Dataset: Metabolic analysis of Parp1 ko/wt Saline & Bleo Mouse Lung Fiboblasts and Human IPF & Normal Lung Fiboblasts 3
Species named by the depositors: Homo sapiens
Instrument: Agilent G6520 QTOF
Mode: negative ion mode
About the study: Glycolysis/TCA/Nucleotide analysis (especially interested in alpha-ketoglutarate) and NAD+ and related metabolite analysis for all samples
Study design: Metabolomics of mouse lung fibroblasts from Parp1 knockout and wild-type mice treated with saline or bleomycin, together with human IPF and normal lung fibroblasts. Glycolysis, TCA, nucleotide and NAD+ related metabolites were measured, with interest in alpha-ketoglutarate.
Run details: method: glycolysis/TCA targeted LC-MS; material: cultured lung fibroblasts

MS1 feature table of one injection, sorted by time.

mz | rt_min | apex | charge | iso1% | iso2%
809.532 | 3.34 | 1.1e3 | 1 | 51 | -
271.088 | 3.34 | 8.5e2 | - | - | -
752.548 | 3.34 | 7.7e2 | - | - | -
787.452 | 3.36 | 1.1e3 | - | - | -
741.476 | 3.36 | 1.1e3 | - | - | -
811.545 | 3.36 | 9.1e2 | - | - | -
223.022 | 3.36 | 7.2e2 | - | - | -
154.945 | 3.36 | 6.8e2 | - | - | -
835.541 | 3.36 | 6.5e2 | - | - | -
789.473 | 3.37 | 1.5e3 | - | - | -
849.557 | 3.37 | 8.3e2 | - | - | -
831.518 | 3.37 | 7.4e2 | 1 | 80 | -
695.541 | 3.37 | 6.4e2 | - | - | -
257.076 | 3.37 | 6.1e2 | - | - | -
387.013 | 3.37 | 5.8e2 | - | - | -
785.523 | 3.39 | 8.8e2 | 1 | 53 | -
183.003 | 3.39 | 6.0e2 | - | - | -
739.489 | 3.39 | 5.8e2 | - | - | -
765.488 | 3.41 | 1.7e3 | - | - | -
524.276 | 3.41 | 1.7e3 | - | - | -
781.503 | 3.41 | 1.2e3 | - | - | -
736.518 | 3.41 | 6.0e2 | - | - | -
302.064 | 3.42 | 8.4e2 | - | - | -
717.484 | 3.42 | 8.1e2 | - | - | -
316.118 | 3.42 | 6.6e2 | - | - | -
744.496 | 3.44 | 1.7e3 | - | - | -
526.291 | 3.44 | 1.5e3 | - | - | -
760.521 | 3.44 | 1.1e3 | - | - | -
439.275 | 3.44 | 9.3e2 | - | - | -
244.064 | 3.44 | 7.8e2 | - | - | -
787.540 | 3.44 | 7.5e2 | - | - | -
788.523 | 3.44 | 7.1e2 | - | - | -
528.305 | 3.44 | 6.7e2 | - | - | -
199.168 | 3.44 | 6.2e2 | - | - | -
741.471 | 3.46 | 1.6e3 | - | - | -
395.242 | 3.46 | 1.5e3 | 1 | 31 | -
279.234 | 3.46 | 9.2e2 | - | - | -
425.162 | 3.46 | 8.6e2 | - | - | -
525.282 | 3.46 | 7.9e2 | - | - | -
968.994 | 3.46 | 7.2e2 | - | - | -
